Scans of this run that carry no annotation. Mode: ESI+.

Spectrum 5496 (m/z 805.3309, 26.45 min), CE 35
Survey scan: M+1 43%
very strong (> 50 %): 643.1057 | strong (20–50 %): 611.1271 | medium (5–20 %): 773.2086

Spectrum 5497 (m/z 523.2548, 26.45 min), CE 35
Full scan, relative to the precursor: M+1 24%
very strong (> 50 %): 275.2519	505.1902 | strong (20–50 %): 461.2948 | medium (5–20 %): 173.0688	191.2047	201.0868	215.2747	239.0741	240.1198	257.0170	361.3495	401.0278	438.9402	443.1234	471.7897	479.1430	487.4471 | weak (≤ 5 %): 229.1095	273.1677	297.0798	383.3056	469.4872	478.1824

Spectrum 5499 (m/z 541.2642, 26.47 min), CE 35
very strong (> 50 %): 491.4847	509.7443	525.7677 | strong (20–50 %): 497.9779 | medium (5–20 %): 456.2719	474.8601	482.0232	519.5224 | weak (≤ 5 %): 404.7978	453.7552	483.6799	489.1790	520.3705	524.4621	529.3889

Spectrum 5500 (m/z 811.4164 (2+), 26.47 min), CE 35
very strong (> 50 %): 736.9064 | strong (20–50 %): 680.2495 | medium (5–20 %): 666.1855	680.9742	723.1468	728.1304	788.5978	793.7592	1066.4473	1164.5426	1165.5396	1222.5475 | weak (≤ 5 %): 666.8367	737.9029	1065.4277	1166.5160

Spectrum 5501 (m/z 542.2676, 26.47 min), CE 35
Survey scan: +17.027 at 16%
very strong (> 50 %): 491.9496	510.4749	526.7899 | strong (20–50 %): 498.1823 | medium (5–20 %): 230.8347	260.1243	294.1549	362.1730	366.3608	395.8604	433.9010	439.3214	450.8239	455.3572	457.1504	466.7238	474.1960	476.3374	482.5203	497.2711	499.3233	505.1520	506.0278	521.0163	524.0281	525.8795	530.0775	534.1539

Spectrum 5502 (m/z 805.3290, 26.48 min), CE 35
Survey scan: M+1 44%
very strong (> 50 %): 643.1140 | strong (20–50 %): 611.2499	773.1916 | weak (≤ 5 %): 787.2371

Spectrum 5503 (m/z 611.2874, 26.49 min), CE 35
very strong (> 50 %): 398.2349	399.2649	449.2125	450.2095 | strong (20–50 %): 397.1633	448.1795	579.2758 | medium (5–20 %): 195.0764	196.1611	236.1929	237.1635	365.3169	366.2820	367.2222	369.2271	370.2966	436.1964	437.1710	438.2261	593.2470 | weak (≤ 5 %): 174.1455	197.1045	224.0797	368.2639	578.5334	594.3823

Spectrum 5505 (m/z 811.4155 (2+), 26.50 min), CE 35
very strong (> 50 %): 736.9910 | strong (20–50 %): 680.2488 | medium (5–20 %): 666.2667	681.0147	722.7850	728.1900	736.3542	788.3217	788.9692	793.5753	1066.4733	1164.6534	1165.5540	1166.6278	1222.5676 | weak (≤ 5 %): 723.5386	737.9642	802.2192	995.4016	1065.4274	1221.7711

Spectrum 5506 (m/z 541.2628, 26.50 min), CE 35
very strong (> 50 %): 491.3354	509.6957 | strong (20–50 %): 497.7161 | medium (5–20 %): 404.9425	456.2076	481.9522	484.0692	525.3184	526.0899 | weak (≤ 5 %): 457.3391	474.6716	498.5219	529.1205

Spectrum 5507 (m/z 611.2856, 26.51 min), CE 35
very strong (> 50 %): 398.2485	399.3244	449.2546	450.2388 | strong (20–50 %): 397.2349	579.2817 | medium (5–20 %): 195.1840	196.1839	236.2578	365.4012	366.3049	367.2686	369.2020	370.2407	436.1951	437.1124	438.2746	448.2515 | weak (≤ 5 %): 174.2125	197.1917	237.1954	368.1920	562.3589	578.3368	593.4544	594.3729

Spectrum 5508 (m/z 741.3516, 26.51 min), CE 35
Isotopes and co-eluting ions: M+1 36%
very strong (> 50 %): 519.7379	599.3898	645.8895	651.4799 | strong (20–50 %): 339.3959	480.9626	533.4714	600.5979	679.2969	681.3350	718.8337	732.4203 | medium (5–20 %): 277.0781	369.1395	435.3687	456.7668	461.0469	604.2605	654.9405	655.5566	669.1884	722.3829	723.2587

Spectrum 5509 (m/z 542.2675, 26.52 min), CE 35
very strong (> 50 %): 491.5795	492.2687	510.6070	526.4760 | strong (20–50 %): 499.0159	509.8922 | medium (5–20 %): 294.2510	314.8718	399.1196	405.3365	406.3853	454.8796	456.4046	463.2151	475.3397	477.2659	482.3528	483.0930	485.6699	486.5860	489.7711	493.2432	498.0953	512.2466	524.1267	524.8496	530.3310	535.8896

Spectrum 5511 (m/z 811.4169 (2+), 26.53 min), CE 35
very strong (> 50 %): 736.9404 | strong (20–50 %): 680.4932 | medium (5–20 %): 666.4721	679.8367	722.9847	788.4793	793.8338	1066.5001	1164.5795	1165.6239	1222.5226 | weak (≤ 5 %): 728.0711	737.9229	802.1638	1166.5703

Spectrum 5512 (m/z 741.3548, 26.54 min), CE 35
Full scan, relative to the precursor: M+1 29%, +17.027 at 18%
very strong (> 50 %): 313.3891	484.4185	528.9540	569.0534	578.3305	640.2704 | strong (20–50 %): 231.0544	248.8860	422.3614	474.3236	480.7869	488.1361	530.2824	594.3745	646.0460	704.6838	722.8820 | medium (5–20 %): 236.1539	328.1544	475.1252	510.4039	626.7336	627.6095	629.0158

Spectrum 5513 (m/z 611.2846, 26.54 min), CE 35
very strong (> 50 %): 398.2416	399.2059	449.1741	450.2245 | strong (20–50 %): 397.1824	448.1895	579.2883 | medium (5–20 %): 195.1585	196.1239	236.2254	237.2472	366.3538	367.3030	368.2463	369.1790	370.2657	437.2524	438.1525	593.2805 | weak (≤ 5 %): 303.1147	400.0568	436.2550

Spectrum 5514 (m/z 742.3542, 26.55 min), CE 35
very strong (> 50 %): 554.2547	580.3628	623.4358	651.7151	693.4677	724.4276 | strong (20–50 %): 258.1322	352.4141	417.3990	527.4418	562.4557	579.2963	601.4989	606.6305	638.3437	647.6253	655.8078	706.0897 | medium (5–20 %): 335.1236	363.7423	366.0180	370.0847	516.2833	613.3964	688.1080	717.4903	721.8098	723.8221

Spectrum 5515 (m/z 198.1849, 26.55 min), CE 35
very strong (> 50 %): 69.0917	93.0449	107.1319	111.1436	121.0915 | strong (20–50 %): 100.1201	109.1077	114.1366	125.1258	163.1958	180.1526 | medium (5–20 %): 85.0136	123.1207	135.0992	138.0881	139.1847	181.1299 | weak (≤ 5 %): 74.0707	91.0962	152.0553

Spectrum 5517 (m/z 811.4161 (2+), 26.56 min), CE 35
very strong (> 50 %): 680.2349	736.7740 | strong (20–50 %): 723.0503	737.4683	788.5275 | medium (5–20 %): 666.2192	667.0602	681.0491	728.0496	793.7153	802.0078	1066.4871	1164.5056	1165.4948	1166.5935	1222.5200 | weak (≤ 5 %): 794.5317	995.3733	1065.4282	1223.4828

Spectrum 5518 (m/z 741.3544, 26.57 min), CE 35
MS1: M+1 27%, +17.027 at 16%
very strong (> 50 %): 722.5655 | strong (20–50 %): 429.3731	478.5577	553.8093	560.7881	655.4424	661.9921	691.2770	705.2828	709.0598	723.8321	727.4289 | medium (5–20 %): 460.5266	461.1418	529.3984	595.3130	599.3703	682.5129

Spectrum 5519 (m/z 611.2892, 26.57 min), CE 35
very strong (> 50 %): 398.2174	399.2944	449.1973	450.1945 | strong (20–50 %): 397.2211	579.2763 | medium (5–20 %): 195.1819	196.1375	236.1176	237.2110	365.2619	366.3039	367.3002	369.2361	370.2729	436.1718	437.1342	438.1133	448.1616	578.5278	593.2127 | weak (≤ 5 %): 174.1855	197.1849	368.2502	562.4102	594.2090

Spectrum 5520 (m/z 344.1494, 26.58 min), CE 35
very strong (> 50 %): 177.0843 | medium (5–20 %): 145.0348 | weak (≤ 5 %): 325.2897

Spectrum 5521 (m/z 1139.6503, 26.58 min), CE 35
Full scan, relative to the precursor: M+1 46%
very strong (> 50 %): 1081.5640 | strong (20–50 %): 1121.5769 | weak (≤ 5 %): 1010.5027	1082.5935

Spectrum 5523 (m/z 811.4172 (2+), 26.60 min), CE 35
very strong (> 50 %): 736.7256 | strong (20–50 %): 680.2255	680.9713	737.5042	788.4792 | medium (5–20 %): 666.2244	666.8879	722.7270	723.4491	728.0615	793.8265	1065.5331	1066.5264	1164.4180	1165.4454	1166.4613	1222.4896 | weak (≤ 5 %): 308.2935	801.8625	995.2974	1221.4352	1223.4763

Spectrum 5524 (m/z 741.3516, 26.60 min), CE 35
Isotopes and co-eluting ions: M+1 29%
very strong (> 50 %): 340.2034	528.6579	599.8124	651.4577	696.6412	704.9576	711.3788	724.0248 | strong (20–50 %): 315.1729	381.9080	438.4905	468.1978	473.2673	599.2119	611.4048	620.7675	627.4200	683.2899	713.8945	723.2137 | medium (5–20 %): 397.1301	461.4662	486.2525	560.9090	579.3947	600.6071	643.4955	695.2377

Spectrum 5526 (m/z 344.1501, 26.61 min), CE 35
very strong (> 50 %): 177.0634 | medium (5–20 %): 145.0512 | weak (≤ 5 %): 325.3413

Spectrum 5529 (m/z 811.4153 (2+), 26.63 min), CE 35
very strong (> 50 %): 680.2679	736.7258 | strong (20–50 %): 737.4166	1165.5322 | medium (5–20 %): 666.1124	667.0389	681.0223	722.8370	728.0040	788.3143	788.9968	793.6801	1066.5161	1164.5010	1166.5310	1222.5132 | weak (≤ 5 %): 308.2344	723.5239	802.1299	994.4014	995.3943	1065.4895	1221.5122

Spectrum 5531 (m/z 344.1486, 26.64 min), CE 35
very strong (> 50 %): 177.0539 | medium (5–20 %): 145.1219	325.3054 | weak (≤ 5 %): 276.0934	326.3265

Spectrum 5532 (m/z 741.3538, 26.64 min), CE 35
very strong (> 50 %): 526.4090	579.3002	604.0613	625.5572	654.6957	666.3813	697.6751 | strong (20–50 %): 433.2278	475.5087	516.7794	567.6544	598.6043	672.6036	695.2346	698.2950	705.5726	717.2294	719.4548	723.4835	724.4536 | medium (5–20 %): 211.2335	255.2804	455.0015	561.1893	600.6385	631.1727	688.4606	726.0377

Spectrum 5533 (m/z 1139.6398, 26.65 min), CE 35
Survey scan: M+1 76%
very strong (> 50 %): 1081.5195 | strong (20–50 %): 1121.5518 | medium (5–20 %): 1010.4961

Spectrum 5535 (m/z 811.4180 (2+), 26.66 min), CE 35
very strong (> 50 %): 737.0853 | strong (20–50 %): 680.5364	736.4373	788.5032 | medium (5–20 %): 666.1933	679.9279	723.0661	728.1606	793.3012	794.1119	1066.4626	1164.5155	1165.5480	1222.4891 | weak (≤ 5 %): 308.2560	667.0081	681.4253	802.1520	995.4045	1065.3300	1166.5735	1221.5829

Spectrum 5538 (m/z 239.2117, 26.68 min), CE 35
very strong (> 50 %): 221.1324 | strong (20–50 %): 196.9986	197.9479 | medium (5–20 %): 129.0902	146.1763	151.1161	171.1614	179.0620	187.0504	192.9740	203.0509	204.0357	211.2365	215.9898 | weak (≤ 5 %): 109.0978	142.1403	159.1802	169.0500	183.2116	216.8785	219.0298

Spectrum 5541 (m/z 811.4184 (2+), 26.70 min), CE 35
very strong (> 50 %): 737.0718 | strong (20–50 %): 680.2679 | medium (5–20 %): 666.2191	681.0302	722.9744	736.3994	788.5705	793.6467	802.1514	1164.4417	1165.5182	1222.4510 | weak (≤ 5 %): 728.5458	995.5001	1065.4459	1066.5291	1166.4811

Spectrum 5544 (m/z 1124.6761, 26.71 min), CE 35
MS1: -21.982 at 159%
very strong (> 50 %): 1066.5436 | strong (20–50 %): 1106.5522 | medium (5–20 %): 995.5610 | weak (≤ 5 %): 1038.6956	1067.5509	1096.5817

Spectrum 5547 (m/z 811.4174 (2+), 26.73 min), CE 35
very strong (> 50 %): 680.2385	736.8061 | strong (20–50 %): 737.4913	788.5479 | medium (5–20 %): 666.1984	680.9632	722.7956	723.4777	728.5318	793.5980	802.0273	995.4595	1066.4143	1164.5868	1165.5481	1166.5183	1222.5068 | weak (≤ 5 %): 308.2693	666.9859	794.4465	1065.4462	1221.5879

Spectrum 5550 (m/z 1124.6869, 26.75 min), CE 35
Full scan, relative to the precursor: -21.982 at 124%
very strong (> 50 %): 1066.6204 | strong (20–50 %): 1106.5991 | medium (5–20 %): 995.4332	1065.9567 | weak (≤ 5 %): 1038.5579	1067.6003	1096.4821

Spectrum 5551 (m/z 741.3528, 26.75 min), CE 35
very strong (> 50 %): 559.6357	630.6273 | strong (20–50 %): 380.7734	579.2022	599.5800	637.3802	649.3448	672.9637	675.5679	681.4869	689.6813	693.3499	724.3167 | medium (5–20 %): 348.4262	373.3853	425.2006	457.1062	487.2877	517.0422	519.9993	604.7574	636.4948	638.9037	697.4606	709.0480	711.1653	722.5833

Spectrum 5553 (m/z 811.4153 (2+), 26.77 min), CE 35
very strong (> 50 %): 680.2687	736.7849 | strong (20–50 %): 737.4925 | medium (5–20 %): 666.1636	681.0574	722.8450	727.9311	788.5252	793.7134	1066.4393	1164.4829	1165.5121	1222.5173 | weak (≤ 5 %): 666.9863	802.0513	1065.4180	1166.5352	1221.7296

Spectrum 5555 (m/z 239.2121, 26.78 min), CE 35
very strong (> 50 %): 183.0771	197.8760	202.2351	211.0463	221.1823 | strong (20–50 %): 88.9921	90.9155	131.0932	133.1216	155.1051	167.2038	193.1523	200.1865	203.1196	204.0322	218.9132	223.2521	226.8418 | medium (5–20 %): 103.1022	108.9082	153.0868	180.0196	180.9633	192.0187	197.1828	213.1308	224.9767	229.2399

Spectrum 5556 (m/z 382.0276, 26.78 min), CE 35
very strong (> 50 %): 313.9474

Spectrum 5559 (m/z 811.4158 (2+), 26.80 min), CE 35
very strong (> 50 %): 680.2742	736.7589 | strong (20–50 %): 737.4796	788.5059 | medium (5–20 %): 666.5620	681.0107	722.8807	728.0120	793.8582	802.0297	1066.4020	1164.7346	1165.5701	1222.5051 | weak (≤ 5 %): 308.3059	665.8847	671.4733	723.6945	728.8630	995.5024	1065.4150	1166.6378	1221.4458

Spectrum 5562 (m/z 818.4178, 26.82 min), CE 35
very strong (> 50 %): 736.4919	777.9795	786.6058 | strong (20–50 %): 679.9774 | medium (5–20 %): 472.3261	666.0051	687.6830	688.3959	722.6142	744.2156	744.9816	795.6606	800.7419	801.5410	808.3821 | weak (≤ 5 %): 571.4062	642.3082	727.7064

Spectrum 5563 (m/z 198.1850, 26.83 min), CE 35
very strong (> 50 %): 81.1078	83.0486	95.1269	97.0204	107.0639	121.1190 | strong (20–50 %): 69.1015	86.0012	93.0392	100.0721	111.1188	114.1456	180.2155 | medium (5–20 %): 67.0994	71.0083	79.0709	85.0982	109.1082	125.1078	135.1661	142.1678	156.1982	181.2146 | weak (≤ 5 %): 88.0872	97.9704	123.0431	175.1863

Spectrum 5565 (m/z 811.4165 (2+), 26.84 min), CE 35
very strong (> 50 %): 736.7724 | strong (20–50 %): 680.2120	737.4683 | medium (5–20 %): 666.1910	667.0474	680.9905	722.9171	788.2210	788.8416	793.9809	1066.4078	1164.5015	1165.4805	1166.5259	1222.5575 | weak (≤ 5 %): 801.8316	802.5338	995.5754	1065.4131	1221.4988

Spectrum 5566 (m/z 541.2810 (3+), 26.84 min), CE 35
very strong (> 50 %): 736.4713 | medium (5–20 %): 491.3235	509.6963	525.5651 | weak (≤ 5 %): 497.8760	680.0258

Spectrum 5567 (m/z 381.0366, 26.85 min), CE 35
very strong (> 50 %): 312.9535 | strong (20–50 %): 311.9654

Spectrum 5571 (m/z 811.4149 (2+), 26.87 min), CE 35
very strong (> 50 %): 736.8906 | strong (20–50 %): 680.2841 | medium (5–20 %): 666.2645	681.0453	723.0468	737.9280	788.3389	789.0289	793.6239	1066.4781	1164.4526	1165.5557	1222.5359 | weak (≤ 5 %): 667.0991	728.6405	802.1331	995.4384	1166.5775

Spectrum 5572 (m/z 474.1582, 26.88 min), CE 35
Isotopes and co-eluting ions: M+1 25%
very strong (> 50 %): 353.1726

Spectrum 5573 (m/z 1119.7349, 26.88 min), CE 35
very strong (> 50 %): 1083.8799 | strong (20–50 %): 978.4569 | medium (5–20 %): 811.2145	885.3713

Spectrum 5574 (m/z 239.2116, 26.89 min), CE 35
very strong (> 50 %): 133.1120	187.1351	211.0843	221.2506 | strong (20–50 %): 83.0512	101.1252	131.0806	145.1911	193.1440	198.1507	203.1905	211.8985	218.9437 | medium (5–20 %): 76.9178	124.0235	137.0534	153.1179	165.9410	175.0578	183.1808	195.1749	197.1034	223.1284 | weak (≤ 5 %): 224.0972

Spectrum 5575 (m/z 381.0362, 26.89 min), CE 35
very strong (> 50 %): 312.9741 | strong (20–50 %): 312.0172

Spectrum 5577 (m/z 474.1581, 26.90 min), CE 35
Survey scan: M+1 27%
very strong (> 50 %): 353.0859

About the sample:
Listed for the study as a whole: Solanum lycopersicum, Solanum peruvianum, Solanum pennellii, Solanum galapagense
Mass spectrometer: LTQ-FT (Thermo Fisher Scientific)
Run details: tissue: fruit; organism: Solanum galapagense; cultivar: LA1408
Title: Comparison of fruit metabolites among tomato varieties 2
